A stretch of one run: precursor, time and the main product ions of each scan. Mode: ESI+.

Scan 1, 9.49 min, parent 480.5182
**weak** 465.3452	124.9416	284.2736	452.9972	98.9851	148.0480	437.4615
**medium** 228.2380	228.2196
**very strong** 480.5183

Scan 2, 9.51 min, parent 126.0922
**very strong** 97.0818	84.0480	124.0917	84.0693	98.0623	108.0669	99.0588	124.0788

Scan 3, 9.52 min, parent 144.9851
**medium** 86.0623	85.0413	101.0642	122.0625	123.9698
**strong** 104.0481
**very strong** 121.9673	144.9837	131.9635

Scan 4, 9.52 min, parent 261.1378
**strong** 259.1116	121.0793	176.0739	126.0331	152.1160	219.1494	202.0840
**very strong** 90.9798

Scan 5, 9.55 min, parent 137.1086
**weak** 111.0273
**very strong** 137.1082

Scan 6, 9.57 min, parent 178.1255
**medium** 119.0525	138.0814	138.1077
**very strong** 178.1232

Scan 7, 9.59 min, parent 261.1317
**weak** 176.0740	192.0704	188.0762	99.0946
**medium** 259.1141	90.9789	175.0632	203.0992	189.1036
**very strong** 261.1325

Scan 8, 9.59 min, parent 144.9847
**medium** 133.9634	87.0188	103.0522	86.0385
**strong** 144.9828	104.0452
**very strong** 121.9671	131.9615

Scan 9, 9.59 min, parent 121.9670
**medium** 82.0671
**strong** 95.0605
**very strong** 121.9687

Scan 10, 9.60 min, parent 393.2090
**medium** 391.2017	227.0936	391.2565	351.2563	180.9119	269.2092	158.9617	261.1334	339.1149
**very strong** 393.2112

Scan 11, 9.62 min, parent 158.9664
**medium** 91.9801	98.0727	142.1283	131.9591
**very strong** 90.9782

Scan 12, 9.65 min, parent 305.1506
**strong** 215.0096	170.0342	101.0742	171.0305	184.0858	258.0055	123.0547	104.0099	122.0245
**very strong** 303.1486

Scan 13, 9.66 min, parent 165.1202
**weak** 136.1003
**medium** 149.0870	125.0709	81.0481	123.0938	150.0487	138.1132
**strong** 83.0642	148.0871
**very strong** 124.0893

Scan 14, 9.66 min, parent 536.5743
**medium** 233.0250	252.0919	283.2867	533.3427	393.0071	492.0369	289.7802	366.9243
**strong** 282.2827
**very strong** 536.5795

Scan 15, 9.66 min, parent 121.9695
**strong** 82.0674
**very strong** 121.9690	80.0536

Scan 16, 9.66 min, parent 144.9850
**weak** 105.9836	86.0463	85.0375	123.9638
**medium** 104.0478	85.0795	103.9644
**strong** 131.9633	144.9844
**very strong** 121.9673

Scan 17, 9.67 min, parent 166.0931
**weak** 123.0810	84.0449	148.0709	109.0783	83.0641	107.0636
**medium** 125.0880	125.0751	148.0903
**very strong** 124.0888

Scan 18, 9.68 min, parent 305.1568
**weak** 104.0084	169.0446	179.1414	217.9291	147.0170	262.0822
**medium** 190.0174	303.1423	91.0529
**very strong** 305.1581

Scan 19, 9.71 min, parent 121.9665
**very strong** 121.9658	96.0690

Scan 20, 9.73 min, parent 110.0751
**medium** 97.0107	83.0604
**very strong** 110.0725

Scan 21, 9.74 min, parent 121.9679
**very strong** 121.9682	81.0575

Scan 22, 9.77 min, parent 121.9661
**strong** 106.0500	106.0639
**very strong** 121.9668

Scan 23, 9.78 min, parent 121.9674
**medium** 103.9541
**strong** 81.0473
**very strong** 121.9658

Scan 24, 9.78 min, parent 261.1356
**medium** 90.9787	126.0299	118.0714	232.1333	138.1097	122.0596	147.0688	175.0655	191.9045
**very strong** 261.1324

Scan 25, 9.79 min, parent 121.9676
**strong** 105.0473	109.9868	83.0631
**very strong** 121.9683

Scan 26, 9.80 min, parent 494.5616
**weak** 82.9440	216.9302	377.2743	381.3490	336.2534
**medium** 158.9617	492.5464	491.5390	384.7694
**very strong** 494.5669

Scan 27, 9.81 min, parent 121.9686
**strong** 103.9625
**very strong** 121.9679

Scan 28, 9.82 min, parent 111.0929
**weak** 106.0135
**very strong** 111.0937

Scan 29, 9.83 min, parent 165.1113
**medium** 125.0731	148.0902	80.9537	81.0462	132.0542	149.0936	150.0703
**strong** 83.0623
**very strong** 124.0894	165.1137

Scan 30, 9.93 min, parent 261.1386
**strong** 191.1107	126.0301	244.1873	123.0667	175.0645	203.0848
**very strong** 90.9777

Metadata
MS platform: maXis
Study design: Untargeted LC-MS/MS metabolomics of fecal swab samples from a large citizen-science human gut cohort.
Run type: blank
Title: AmericanGut3K dataset
MassIVE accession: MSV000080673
